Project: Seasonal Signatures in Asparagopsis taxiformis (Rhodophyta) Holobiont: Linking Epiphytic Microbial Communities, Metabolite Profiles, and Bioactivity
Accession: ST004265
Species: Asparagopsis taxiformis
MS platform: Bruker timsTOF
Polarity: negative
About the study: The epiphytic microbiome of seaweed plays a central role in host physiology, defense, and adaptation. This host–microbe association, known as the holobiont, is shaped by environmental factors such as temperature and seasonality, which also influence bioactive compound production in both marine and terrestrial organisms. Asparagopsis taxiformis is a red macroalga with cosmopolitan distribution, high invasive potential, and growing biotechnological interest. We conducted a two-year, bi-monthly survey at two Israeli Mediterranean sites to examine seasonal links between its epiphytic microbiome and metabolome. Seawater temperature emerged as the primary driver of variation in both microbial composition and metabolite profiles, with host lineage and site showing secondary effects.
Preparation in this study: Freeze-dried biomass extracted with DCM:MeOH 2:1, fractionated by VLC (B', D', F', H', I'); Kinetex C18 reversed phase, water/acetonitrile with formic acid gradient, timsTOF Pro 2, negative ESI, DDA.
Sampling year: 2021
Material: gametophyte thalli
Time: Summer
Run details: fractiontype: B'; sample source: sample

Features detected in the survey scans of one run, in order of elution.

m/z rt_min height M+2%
466.648 6.96 2.7e3 -
238.754 6.98 3.2e3 -
332.729 6.98 3.1e3 -
166.898 6.98 2.5e3 -
334.727 6.98 2.5e3 -
644.750 6.98 1.9e3 -
235.171 7.02 1.9e3 -
244.875 7.02 1.8e3 -
352.863 7.02 1.6e3 -
270.943 7.02 1.6e3 -
612.797 7.02 1.5e3 -
274.182 7.03 3.1e3 -
285.244 7.03 2.0e3 -
166.958 7.03 1.7e3 -
117.929 7.05 3.1e3 -
343.191 7.05 3.1e3 -
226.874 7.08 2.7e3 -
396.812 7.08 1.9e3 -
330.841 7.08 1.8e3 -
224.876 7.10 2.0e3 -
164.899 7.10 1.2e3 -
328.783 7.12 2.1e3 -
222.818 7.12 2.1e3 -
489.191 7.12 1.7e3 -
288.790 7.12 1.6e3 -
335.223 7.15 1.5e3 -
598.763 7.15 1.2e3 -
292.846 7.17 2.3e3 -
290.848 7.17 2.0e3 -
144.965 7.17 1.8e3 -
163.896 7.17 1.5e3 -
254.750 7.17 1.3e3 -
248.756 7.17 1.3e3 -
332.839 7.19 1.9e3 -
136.878 7.19 1.9e3 -
235.134 7.23 1.8e3 -
197.097 7.26 3.3e3 -
319.231 7.28 1.8e3 -
310.878 7.30 2.6e3 -
506.832 7.30 2.1e3 -
295.228 7.32 1.6e3 -
141.017 7.34 2.1e3 -
100.986 7.35 3.0e3 -
310.936 7.35 1.2e3 -
140.978 7.39 3.0e3 -
416.842 7.42 2.0e3 -
144.965 7.42 1.4e3 -
180.926 7.42 1.4e3 -
238.754 7.42 1.2e3 -
166.958 7.44 1.8e3 -
136.878 7.44 1.2e3 -
162.960 7.46 2.8e3 -
244.906 7.46 2.4e3 -
323.260 7.49 2.1e3 -
144.976 7.49 1.5e3 -
546.826 7.49 1.2e3 -
337.206 7.51 3.1e3 -
345.208 7.51 2.2e3 -
244.875 7.51 1.6e3 -
350.871 7.53 2.5e3 -
194.906 7.55 2.5e3 -
366.166 7.57 1.4e3 -
204.914 7.59 3.2e3 -
246.899 7.60 2.5e3 -
178.903 7.60 1.4e3 -
469.240 7.60 1.2e3 -
352.863 7.62 2.1e3 -
330.291 7.62 1.6e3 -
286.891 7.64 1.9e3 -
716.945 7.66 2.1e3 -
505.117 7.69 1.9e3 -
441.143 7.71 2.9e3 -
377.170 7.71 2.4e3 -
379.169 7.71 2.1e3 -
138.876 7.73 3.2e3 -
118.911 7.73 2.7e3 -
733.016 7.73 2.4e3 -
142.918 7.73 2.0e3 -
286.740 7.73 1.9e3 -
163.897 7.73 1.9e3 -
165.895 7.73 1.6e3 -
313.239 7.73 1.5e3 -
224.877 7.73 1.5e3 -
120.909 7.75 2.7e3 -
136.878 7.75 2.4e3 -
321.211 7.77 2.0e3 -
440.860 7.80 2.1e3 -
310.878 7.80 1.7e3 -
251.202 7.82 2.6e3 -
263.165 7.82 2.5e3 -
244.906 7.84 2.1e3 -
468.289 7.84 1.4e3 -
322.995 7.86 3.2e3 -
144.965 7.86 1.5e3 -
506.833 7.86 1.2e3 -
240.752 7.90 2.5e3 -
350.871 7.90 1.7e3 -
138.911 7.90 1.6e3 -
286.891 7.92 1.9e3 -
447.137 7.94 3.2e3 -
